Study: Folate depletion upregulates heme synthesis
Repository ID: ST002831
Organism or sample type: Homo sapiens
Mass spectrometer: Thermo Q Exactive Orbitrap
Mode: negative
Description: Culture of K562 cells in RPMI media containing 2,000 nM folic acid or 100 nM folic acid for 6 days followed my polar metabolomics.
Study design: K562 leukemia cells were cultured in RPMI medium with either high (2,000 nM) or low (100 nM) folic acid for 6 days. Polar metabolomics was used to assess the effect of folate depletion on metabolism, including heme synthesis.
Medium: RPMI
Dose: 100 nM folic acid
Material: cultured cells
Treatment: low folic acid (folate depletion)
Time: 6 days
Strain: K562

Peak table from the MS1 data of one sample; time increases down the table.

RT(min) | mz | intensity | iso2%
4.44 | 321.082 | 9.7e4 | -
4.44 | 322.114 | 9.6e4 | -
4.44 | 343.078 | 9.1e4 | -
4.44 | 348.074 | 9.0e4 | -
4.44 | 203.056 | 8.9e4 | -
4.44 | 297.109 | 8.6e4 | -
4.44 | 238.035 | 7.7e4 | -
4.44 | 397.089 | 7.6e4 | -
4.46 | 364.125 | 9.3e4 | -
4.47 | 360.111 | 7.7e5 | -
4.47 | 357.075 | 5.2e5 | -
4.47 | 217.035 | 4.1e5 | -
4.47 | 242.067 | 2.9e5 | -
4.47 | 357.046 | 2.5e5 | -
4.47 | 319.048 | 1.9e5 | -
4.47 | 169.062 | 1.8e5 | -
4.47 | 354.046 | 1.6e5 | -
4.47 | 352.125 | 1.5e5 | -
4.47 | 356.079 | 1.5e5 | -
4.47 | 288.053 | 1.4e5 | -
4.47 | 240.085 | 1.4e5 | -
4.47 | 101.005 | 1.4e5 | -
4.47 | 358.059 | 1.4e5 | -
4.47 | 171.030 | 1.3e5 | -
4.47 | 88.040 | 1.2e5 | -
4.47 | 303.083 | 9.9e4 | -
4.47 | 254.998 | 8.4e4 | -
4.47 | 305.062 | 7.7e4 | -
4.49 | 425.003 | 7.6e5 | -
4.49 | 386.969 | 2.3e5 | -
4.49 | 265.002 | 2.0e5 | -
4.49 | 342.045 | 1.7e5 | -
4.49 | 361.058 | 8.1e4 | -
4.49 | 414.068 | 7.5e4 | -
4.51 | 99.009 | 7.6e5 | -
4.51 | 221.030 | 7.4e5 | -
4.51 | 101.024 | 6.7e5 | -
4.51 | 288.041 | 4.9e5 | -
4.51 | 373.104 | 4.8e5 | -
4.51 | 477.069 | 4.7e5 | -
